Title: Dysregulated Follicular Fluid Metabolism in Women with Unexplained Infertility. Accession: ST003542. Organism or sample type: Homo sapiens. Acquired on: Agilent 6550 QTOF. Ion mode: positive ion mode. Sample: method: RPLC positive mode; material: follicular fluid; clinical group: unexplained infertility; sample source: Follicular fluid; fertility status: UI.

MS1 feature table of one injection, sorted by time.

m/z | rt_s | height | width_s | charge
180.1712 | 323 | 2.8e3 | 16 | -
376.2622 | 323 | 2.2e3 | 20 | -
120.0848 | 323 | 2.1e3 | 27 | -
263.1346 | 326 | 1.5e4 | 19 | -
216.1193 | 326 | 1.5e4 | 17 | 1
139.1094 | 326 | 1.1e4 | 80 | -
151.1091 | 326 | 1.0e4 | 62 | -
295.1773 | 326 | 6.9e3 | 13 | -
128.0442 | 326 | 6.4e3 | 13 | -
258.2018 | 326 | 6.1e3 | 19 | -
301.1576 | 326 | 6.0e3 | 34 | -
214.1763 | 326 | 5.7e3 | 23 | -
137.0575 | 326 | 5.3e3 | 203 | -
183.0987 | 326 | 4.4e3 | 79 | -
143.9965 | 326 | 3.9e3 | 233 | -
122.0986 | 326 | 3.5e3 | 31 | -
263.0635 | 326 | 3.4e3 | 22 | -
189.0865 | 326 | 3.3e3 | 36 | -
315.1325 | 326 | 2.5e3 | 13 | -
127.1089 | 326 | 1.8e3 | 16 | -
183.0775 | 330 | 9.2e3 | 25 | -
331.1317 | 330 | 8.7e3 | 15 | -
342.2423 | 330 | 8.4e3 | 20 | -
684.1648 | 330 | 7.9e3 | 12 | -
365.1511 | 330 | 7.2e3 | 13 | -
682.1675 | 330 | 5.8e3 | 12 | -
175.0762 | 330 | 3.5e3 | 12 | -
232.0674 | 330 | 3.3e3 | 15 | -
533.2991 | 333 | 1.2e4 | 25 | 1
231.1668 | 333 | 9.8e3 | 15 | -
278.2072 | 333 | 8.4e3 | 25 | -
230.0694 | 333 | 6.8e3 | 22 | -
356.2572 | 333 | 6.6e3 | 15 | -
149.0575 | 333 | 5.0e3 | 68 | -
164.1052 | 333 | 2.5e3 | 22 | -
125.9838 | 333 | 2.2e3 | 108 | -
331.1676 | 336 | 1.7e4 | 19 | 1
167.0677 | 336 | 1.6e4 | 49 | -
153.0671 | 336 | 1.2e4 | 19 | -
189.0430 | 336 | 1.2e4 | 19 | -
165.0436 | 336 | 1.2e4 | 15 | -
129.0655 | 336 | 7.4e3 | 19 | -
168.1357 | 336 | 6.9e3 | 28 | -
167.0044 | 336 | 6.4e3 | 12 | -
154.0740 | 336 | 5.8e3 | 15 | -
166.0397 | 336 | 5.2e3 | 12 | -
138.0898 | 336 | 4.5e3 | 12 | -
167.0411 | 336 | 4.1e3 | 15 | -
191.0395 | 336 | 3.7e3 | 12 | -
141.0077 | 336 | 3.2e3 | 12 | -
102.0453 | 336 | 3.2e3 | 31 | -
121.0261 | 336 | 3.0e3 | 62 | -
144.0546 | 336 | 2.9e3 | 17 | -
142.0751 | 336 | 2.6e3 | 12 | -
157.0826 | 336 | 2.6e3 | 61 | -
400.2530 | 336 | 2.1e3 | 12 | -
429.2278 | 338 | 9.1e3 | 12 | -
507.2449 | 338 | 8.2e3 | 24 | 1
474.2272 | 338 | 8.2e3 | 15 | -
474.2845 | 338 | 6.8e3 | 18 | -
288.2479 | 338 | 4.9e3 | 25 | -
137.1298 | 338 | 4.5e3 | 131 | -
291.1182 | 338 | 4.4e3 | 15 | -
431.2017 | 338 | 3.7e3 | 34 | -
302.1337 | 338 | 3.0e3 | 41 | -
324.2116 | 338 | 2.9e3 | 18 | -
254.1713 | 338 | 2.4e3 | 25 | -
341.2124 | 342 | 1.5e4 | 13 | -
300.1767 | 342 | 1.2e4 | 34 | -
120.0549 | 342 | 1.1e4 | 15 | -
323.1712 | 342 | 1.0e4 | 37 | 1
169.1193 | 342 | 4.6e3 | 44 | -
505.3045 | 342 | 4.2e3 | 31 | -
430.2595 | 342 | 3.4e3 | 13 | -
276.1670 | 342 | 3.2e3 | 13 | -
309.1268 | 342 | 2.8e3 | 18 | -
343.2476 | 342 | 2.8e3 | 22 | -
296.2033 | 342 | 2.5e3 | 22 | -
309.2217 | 345 | 1.8e4 | 15 | -
356.2282 | 345 | 1.6e4 | 12 | 1
250.1693 | 345 | 1.5e4 | 22 | 2
499.3305 | 345 | 1.2e4 | 25 | 1
172.1663 | 345 | 1.1e4 | 27 | -
228.1917 | 345 | 8.0e3 | 55 | -
249.1080 | 345 | 7.6e3 | 30 | -
263.1585 | 345 | 4.0e3 | 58 | -
207.1342 | 345 | 4.0e3 | 46 | -
370.2732 | 345 | 3.7e3 | 12 | -
430.2191 | 345 | 3.5e3 | 17 | -
339.2027 | 345 | 3.3e3 | 12 | -
272.2168 | 345 | 3.0e3 | 22 | -
104.0589 | 345 | 2.8e3 | 25 | -
185.0929 | 345 | 2.6e3 | 49 | -
129.0194 | 345 | 2.5e3 | 111 | -
184.0248 | 345 | 2.3e3 | 104 | -
457.3204 | 345 | 2.3e3 | 24 | -
103.0526 | 348 | 1.7e4 | 37 | -
369.1643 | 348 | 1.7e4 | 34 | 1
290.2278 | 348 | 1.5e4 | 20 | -
466.2159 | 348 | 1.2e4 | 34 | 1
